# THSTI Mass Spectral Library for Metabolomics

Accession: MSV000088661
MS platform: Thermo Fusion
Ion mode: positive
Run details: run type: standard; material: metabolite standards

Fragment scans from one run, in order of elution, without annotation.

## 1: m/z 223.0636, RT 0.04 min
tall	209.0121
medium	60.9880	113.9358	206.0594

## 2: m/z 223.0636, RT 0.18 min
tall	173.5257	209.0122
medium	57.3288	72.8204	77.4317	80.9679	136.3290

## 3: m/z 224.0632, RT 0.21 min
tall	173.5184	173.5276	209.0127
medium	58.3212	62.6725	65.3505	102.1710	134.1803	155.9756	177.4757	222.3560

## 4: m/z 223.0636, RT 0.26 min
tall	209.0131
medium	53.9312	79.0407	91.0581	117.1042	126.9885	156.0108	169.0536

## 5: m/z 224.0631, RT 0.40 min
tall	68.8944	69.0515	104.1065	209.0125	217.2027

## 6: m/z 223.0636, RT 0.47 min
tall	209.0118
medium	76.9035	91.0580	91.0868	94.9406	201.0566

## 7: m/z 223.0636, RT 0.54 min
tall	84.9603	209.0119
medium	51.0129	77.9534	81.0602	91.0581	96.9865	160.8904	207.0333

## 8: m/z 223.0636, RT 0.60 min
tall	91.0581	209.0132
medium	50.9416	134.9436	138.1297	159.8048	211.2113

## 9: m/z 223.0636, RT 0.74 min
tall	209.0116
medium	60.9630	77.9925	117.1594	147.1640	165.9537

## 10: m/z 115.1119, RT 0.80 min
tall	91.0582
medium	81.0008	90.9484	92.0577	95.0162	96.9961	108.9590
short	57.9352	85.0798	92.9815

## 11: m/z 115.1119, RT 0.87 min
tall	91.0576
medium	81.0008	90.9483	93.0374	95.0163	96.9959
short	60.0095	92.9895

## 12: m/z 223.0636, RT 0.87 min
tall	209.0116
medium	91.1236	120.9860	128.0135	137.9007	168.2135	179.8076

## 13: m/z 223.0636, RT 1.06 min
tall	209.0117
medium	79.8693	91.1043	98.9453	196.1203	207.0353

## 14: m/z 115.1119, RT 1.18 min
tall	91.0576
medium	81.0009	90.9482	92.0578	95.0166	96.9957
short	93.0376	96.0880

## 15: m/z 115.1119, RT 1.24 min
tall	91.0576
medium	90.9481	95.0166	96.9958
short	81.0008	93.0371

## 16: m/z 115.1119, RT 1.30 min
tall	91.0576
medium	81.0008	90.9483	92.0577	93.0373	95.0167	96.9957
short	52.9978	69.0458

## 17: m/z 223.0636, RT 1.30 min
tall	209.0131
medium	137.9805	167.8912	220.1277

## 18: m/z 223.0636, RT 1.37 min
tall	173.5249	209.0132
medium	55.8705	58.9561	60.3315	80.9628	96.7154	100.7841	108.2788	114.7852	120.4633	132.5892

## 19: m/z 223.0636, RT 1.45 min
tall	91.0580	173.5226	209.0133
medium	51.6448	52.9767	54.1355	63.6942	71.5940	76.2003	78.4100	162.6598

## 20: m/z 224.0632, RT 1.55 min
tall	91.0581	173.5188	173.5280	209.0132
medium	52.8532	59.1959	64.4239	79.0460	90.2146	98.6726	100.6497	141.7257

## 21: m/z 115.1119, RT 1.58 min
tall	91.0582
medium	81.0008	90.9486	92.0579	95.0165	96.9956
short	63.0129	70.9123	108.9585

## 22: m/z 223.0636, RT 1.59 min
tall	173.5261	209.0118
medium	58.4649	65.2416	66.3820	74.2863	81.2069	96.8179	117.3480	122.1009	137.4878	163.5488	189.6184

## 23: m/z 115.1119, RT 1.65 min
tall	91.0576
medium	81.0009	90.9485	92.0577	95.0165	96.9961	108.9590
short	92.0612

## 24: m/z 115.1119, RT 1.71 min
tall	91.0576
medium	81.0009	90.9483	95.0166	96.9961	108.9592

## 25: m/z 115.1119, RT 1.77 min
tall	91.0582
medium	81.0009	90.9486	95.0165	96.9960	108.9589
short	93.0373

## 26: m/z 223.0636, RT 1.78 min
tall	209.0117
medium	82.0817	91.0579	155.1473	205.2023	207.0343

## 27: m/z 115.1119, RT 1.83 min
tall	91.0576
medium	81.0007	90.9485	92.0576	93.0374	95.0166	96.9959
short	79.0218	107.8897	108.9589

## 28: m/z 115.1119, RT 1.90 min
tall	91.0576
medium	81.0009	90.9485	93.0372	95.0167	96.9957

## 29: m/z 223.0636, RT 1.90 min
tall	209.0122
medium	53.9006	84.9817	95.9932	192.9978

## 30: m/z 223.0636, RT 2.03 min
tall	209.0133
medium	66.9157	90.9205	93.9216	168.1898	205.9622

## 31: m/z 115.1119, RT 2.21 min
tall	91.0581
medium	81.0007	90.9485	93.0371	95.0165	96.9960	108.9589
short	106.9275

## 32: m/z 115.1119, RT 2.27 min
tall	91.0576
medium	81.0007	90.9484	95.0165	96.9960
short	60.0181	92.0614	96.9927	105.0738	108.9590

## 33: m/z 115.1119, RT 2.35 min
tall	91.0582
medium	81.0009	90.9485	95.0165	96.9959	108.9590
short	68.0720	92.0576	111.8645

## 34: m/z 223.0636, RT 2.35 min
tall	209.0116
medium	86.0958	91.0583	105.1113	136.9063	142.0468	156.9064	175.9655

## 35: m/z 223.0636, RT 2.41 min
tall	209.0119
medium	118.9405	120.1616	159.0222

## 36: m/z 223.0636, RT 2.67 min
tall	209.0132
medium	91.0581	94.0838	97.0603	107.8608	215.0992

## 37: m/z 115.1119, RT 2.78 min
tall	91.0576
medium	81.0010	90.9485	95.0166	96.9960
short	55.9419	92.0578	93.0374	108.9589

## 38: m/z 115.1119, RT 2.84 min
tall	91.0576
medium	81.0009	90.9485	95.0167	96.9960
short	72.0517	79.0215	80.9983	82.9790	92.0579	93.0375	108.9590	110.0238

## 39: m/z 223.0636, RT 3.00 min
tall	55.9395	73.9422	91.0580	94.8755	117.1572

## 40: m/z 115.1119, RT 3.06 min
tall	91.0576
medium	81.0009	90.9484	95.0167	96.9959
short	85.9763	92.0577

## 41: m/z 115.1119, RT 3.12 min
tall	91.0576
medium	81.0008	90.9485	92.0578	93.0373	95.0165	96.9961	108.9590
short	88.8626

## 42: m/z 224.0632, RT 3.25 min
tall	78.0094	82.8907	195.2065	209.0127	210.0129	213.0030	218.0781

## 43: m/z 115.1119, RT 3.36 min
tall	91.0581
medium	81.0008	90.9484	95.0167	96.9957
short	92.0617

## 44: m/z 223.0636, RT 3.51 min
tall	209.0131
medium	79.0663	91.0580	107.0038	143.8445	177.0138

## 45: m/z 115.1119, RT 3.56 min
tall	91.0576
medium	81.0008	90.9483	92.0577	95.0164	96.9960
short	82.9092	84.9455	93.0373

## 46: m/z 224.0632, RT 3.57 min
tall	209.0131
medium	143.0065	152.1211	168.0955	170.9043	179.1243	191.1763	197.9042

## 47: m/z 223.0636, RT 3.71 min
tall	91.0580	165.9126	180.1501	209.1927	214.8663

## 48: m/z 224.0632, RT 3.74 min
tall	51.0569	66.9599	109.0772	114.9624	142.8165	166.8470	170.8295	207.0341	209.0125

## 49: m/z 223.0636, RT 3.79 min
tall	173.5252	209.0134
medium	55.5628	60.7124	69.8406	100.9869	108.6416	173.5181	200.8784

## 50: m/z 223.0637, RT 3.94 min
tall	173.5230	209.0126
medium	51.3572	52.2848	52.6430	60.6013	72.3087	73.4336	96.9559	98.7831	118.7233	135.0372	145.2105

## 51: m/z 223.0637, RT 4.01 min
tall	173.5252
medium	53.7576	72.3647	75.0645	78.6320	91.7192	109.0297	116.3211	209.0127

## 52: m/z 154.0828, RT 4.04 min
tall	91.0550	92.0578	93.0618
medium	84.9604	95.0499	97.0656	119.0501
short	75.0432	96.0530	107.0863	109.1019	120.0533	121.0568	138.0581

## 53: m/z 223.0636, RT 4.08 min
tall	209.0134
medium	69.0969	70.9894	105.1364	122.9213

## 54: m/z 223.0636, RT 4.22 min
tall	209.0133
medium	55.9891	60.0126	90.9485	101.9448	121.0300	183.1706	217.8315

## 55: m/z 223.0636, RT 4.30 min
tall	135.8765	147.1288	174.8312	187.8387	209.0130

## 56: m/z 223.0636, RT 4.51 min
tall	176.0580	209.0124
medium	65.9966	165.0411	208.1398	219.1539

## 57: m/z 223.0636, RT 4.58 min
tall	65.9314	88.9174	92.9829	108.1342	118.0093	141.9360	149.1191	164.9622	209.0131

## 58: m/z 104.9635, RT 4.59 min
tall	91.0576
medium	81.0010	95.0162	95.0498	96.9960
short	59.8900	75.0221	90.9484	91.0133	93.0373

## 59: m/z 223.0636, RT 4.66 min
tall	73.8913	82.9476	84.1130	197.8547	209.0127

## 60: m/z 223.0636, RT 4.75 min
tall	82.8917	91.0580	143.1806	146.8818	209.0134

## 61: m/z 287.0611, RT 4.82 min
tall	147.0504	165.0609
medium	129.0404	173.0306	191.0401	209.0521
short	55.0155	105.9961	148.0521	249.2988

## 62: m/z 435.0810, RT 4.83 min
tall	145.0185	163.0280	189.0071	207.0177
medium	69.0672	78.8930	90.9786	150.9213	225.0302	274.1417	278.0743	318.0081	329.8690

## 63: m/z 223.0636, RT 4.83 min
tall	173.5191	173.5281
medium	57.5546	60.7446	98.7539	103.8035	107.4608	134.4541	142.7697	203.8286	209.0131

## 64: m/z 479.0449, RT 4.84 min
tall	206.9915	232.9710	250.9814
medium	136.9508
short	67.9320	148.1938	148.9885	157.0220	238.2033	256.2435	359.1392	393.8036

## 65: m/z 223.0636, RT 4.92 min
tall	173.5174	173.5264	209.0130
medium	52.6264	62.7552	74.3187	81.4295	107.9778	138.4256	166.5604	184.3444	211.7792

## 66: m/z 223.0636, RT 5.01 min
tall	173.5257	209.0130
medium	56.5380	58.2622	63.4116	69.4319	77.0116	194.6952

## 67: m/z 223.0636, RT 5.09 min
tall	173.5175	173.5263	209.0127
medium	53.7299	60.5725	72.1327	102.1440	102.8782	109.5181	119.8543	120.2403	151.7816

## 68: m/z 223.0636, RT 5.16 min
tall	91.0221	91.0580	121.0690	144.0978	170.9998	184.9427

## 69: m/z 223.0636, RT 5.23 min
tall	59.9261	62.9422	100.0678	135.8681	135.9290	137.8204	137.8618	209.0134

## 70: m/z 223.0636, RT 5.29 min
tall	73.0776	91.0198	96.0105	117.0951	161.1367	209.0126

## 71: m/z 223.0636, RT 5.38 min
tall	173.5172	173.5265
medium	53.6336	67.4441	74.7046	75.7103	80.5308	102.8120	208.2407	219.4105

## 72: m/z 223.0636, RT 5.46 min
tall	121.9222	133.8423	146.1764	194.7912	209.0131

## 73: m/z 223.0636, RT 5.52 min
tall	77.9669	87.0423	129.0891	158.9796	164.1420	170.9510	204.8435	213.8587

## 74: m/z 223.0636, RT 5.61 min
tall	65.9734	76.9825	79.1142	106.8980	118.0914	134.9511	209.0127

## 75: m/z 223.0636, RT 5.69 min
tall	52.0593	78.0706	82.9815	209.0125

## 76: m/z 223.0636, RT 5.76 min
tall	135.1582	141.1334	195.7668	209.0125

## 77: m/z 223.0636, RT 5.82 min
tall	79.0695	109.1443	181.9442	209.0127

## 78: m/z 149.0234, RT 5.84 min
tall	84.9607
medium	102.9715

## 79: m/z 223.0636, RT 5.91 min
tall	57.0769	84.9601	149.0243	195.0208	209.0134	218.1614

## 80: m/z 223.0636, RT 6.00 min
tall	52.8993	63.9319	68.0853	84.8888	136.0704	144.1908	209.0127

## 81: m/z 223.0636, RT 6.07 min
tall	71.0030	131.0817	156.0603	209.0130

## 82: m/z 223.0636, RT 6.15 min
tall	173.5219
medium	72.0003	74.8104	76.8440	79.6751	85.9400	89.6769	103.6112	146.7413	160.5158	209.0134

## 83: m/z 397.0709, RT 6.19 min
tall	192.0333	210.0439	236.0231	254.0337
medium	105.0337	228.0543
short	174.0226	193.0366	211.0472	218.0131	224.0585

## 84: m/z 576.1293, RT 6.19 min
tall	210.0440	236.0233	254.0338	327.1019
medium	192.0334	218.0126	353.0812	397.0712
short	228.0545	237.0269	255.0378	309.0915	328.1057	415.0825

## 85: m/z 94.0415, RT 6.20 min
tall	91.0550	94.0416
medium	92.0583
short	51.9597	56.0015

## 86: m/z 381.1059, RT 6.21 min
tall	118.0654	311.1246
medium	105.0344	194.0680	202.0477	329.1349

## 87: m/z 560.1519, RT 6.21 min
tall	311.1243
medium	118.0654	312.1266	329.1348
short	293.1165	330.1394

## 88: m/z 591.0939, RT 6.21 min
tall	282.0453	296.0612	310.0403	323.0478	325.0632	328.0507
medium	118.0662	206.9997	219.0235	225.0098	267.0365	271.0289	285.0473	327.0452

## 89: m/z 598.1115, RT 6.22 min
tall	258.0051	419.0530
medium	276.0157	375.0641	393.0742	420.0556	437.0512	455.0627
short	438.0535

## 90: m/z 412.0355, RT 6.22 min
tall	118.0653	179.0044	208.0056	219.0232	271.0301	282.0454	341.0609
medium	105.0342	206.9993	253.0208	268.0440	285.0477	311.1273	327.0457

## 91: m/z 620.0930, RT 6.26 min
tall	218.0190	224.0295	258.0053	419.0530
medium	276.0177	393.0760
short	134.0167	375.0672	396.2629	420.0583	425.0742	459.0482	614.0817	615.0825
